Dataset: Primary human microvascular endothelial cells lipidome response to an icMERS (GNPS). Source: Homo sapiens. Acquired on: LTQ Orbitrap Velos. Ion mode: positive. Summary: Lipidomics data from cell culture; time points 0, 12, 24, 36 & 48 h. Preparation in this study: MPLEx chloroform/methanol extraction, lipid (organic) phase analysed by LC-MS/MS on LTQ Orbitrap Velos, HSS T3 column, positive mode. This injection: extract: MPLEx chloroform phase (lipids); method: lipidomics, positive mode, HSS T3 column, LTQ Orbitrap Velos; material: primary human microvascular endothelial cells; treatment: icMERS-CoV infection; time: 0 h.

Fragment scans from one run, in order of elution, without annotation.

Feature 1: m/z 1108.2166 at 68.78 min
m=296.3307;h=40 m=297.3339;h=63 m=298.3372;h=28 m=536.6028;h=20 m=552.6072;h=155 m=553.6102;h=653 m=554.6132;h=1000 m=555.6161;h=696 m=556.6186;h=192

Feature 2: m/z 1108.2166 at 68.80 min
m=552.9203;h=224 m=553.9172;h=922 m=554.7809;h=1000 m=555.5978;h=440 m=556.5176;h=125

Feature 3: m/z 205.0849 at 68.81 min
m=95.9010;h=509 m=121.0979;h=537 m=149.0598;h=585 m=157.9687;h=653 m=160.8799;h=574 m=176.0815;h=508 m=205.0847;h=1000

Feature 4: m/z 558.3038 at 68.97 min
m=165.1465;h=112 m=219.2159;h=132 m=235.2944;h=114 m=361.3784;h=207 m=446.3827;h=138 m=447.1949;h=110 m=471.4558;h=177 m=501.8594;h=177 m=502.5307;h=111 m=523.3251;h=154 m=539.4113;h=659 m=540.5737;h=1000 m=541.4061;h=539 m=550.0887;h=118

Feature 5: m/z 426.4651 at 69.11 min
m=324.4394;h=14 m=338.4279;h=607 m=339.4019;h=347 m=340.4330;h=35 m=356.4468;h=352 m=382.4833;h=25 m=426.4687;h=1000

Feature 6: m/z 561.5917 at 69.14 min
m=123.1637;h=120 m=151.1199;h=100 m=193.1625;h=83 m=337.4142;h=112 m=351.4150;h=103 m=365.4123;h=101 m=407.4682;h=126 m=435.5210;h=151 m=449.4545;h=109 m=463.5217;h=140 m=477.5506;h=128 m=491.5529;h=104 m=505.5691;h=125 m=543.6404;h=1000

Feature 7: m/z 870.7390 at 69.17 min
m=437.3758;h=297 m=439.3553;h=421 m=465.3486;h=356 m=467.3892;h=533 m=495.4642;h=279 m=523.5283;h=1000 m=551.5325;h=731 m=683.6448;h=188 m=685.6962;h=184 m=694.6910;h=250 m=711.6150;h=248 m=722.6768;h=206 m=729.7755;h=255 m=852.8937;h=218

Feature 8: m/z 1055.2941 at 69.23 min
m=147.0655;h=217 m=149.0445;h=783 m=221.0838;h=795 m=225.0426;h=513 m=239.0941;h=340 m=281.0504;h=825 m=282.0517;h=227 m=285.0090;h=364 m=299.0613;h=462 m=341.0166;h=587 m=355.0695;h=1000 m=356.0701;h=383 m=357.0659;h=332 m=359.0273;h=386

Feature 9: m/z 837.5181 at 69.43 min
m=339.9761;h=135 m=445.4481;h=531 m=463.4520;h=1000 m=652.5804;h=42 m=778.6606;h=26 m=780.7153;h=80 m=781.8029;h=86 m=818.9714;h=62 m=819.8895;h=110 m=820.5151;h=140

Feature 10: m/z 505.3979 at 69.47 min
m=123.1169;h=70 m=137.1512;h=109 m=139.1380;h=54 m=151.1948;h=122 m=165.2163;h=58 m=266.3127;h=199 m=267.2751;h=104 m=403.4578;h=86 m=431.4611;h=58 m=447.4629;h=67 m=449.4532;h=61 m=486.4308;h=86 m=487.5157;h=1000 m=488.5215;h=145

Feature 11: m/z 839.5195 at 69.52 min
m=340.0240;h=146 m=341.1421;h=103 m=342.0955;h=113 m=445.5232;h=584 m=463.4379;h=852 m=465.4862;h=1000 m=654.6050;h=388 m=727.6092;h=84 m=762.6202;h=187 m=774.5532;h=59 m=792.6771;h=444 m=820.7276;h=54 m=821.8357;h=521 m=822.5297;h=386

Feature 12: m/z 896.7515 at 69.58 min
m=439.4341;h=54 m=467.3928;h=95 m=549.5308;h=85 m=551.5544;h=52 m=577.6255;h=107 m=597.5721;h=65 m=598.5298;h=185 m=599.5562;h=237 m=600.5578;h=113 m=601.5565;h=125 m=737.7068;h=56 m=861.8379;h=60 m=879.1454;h=103 m=879.8553;h=1000
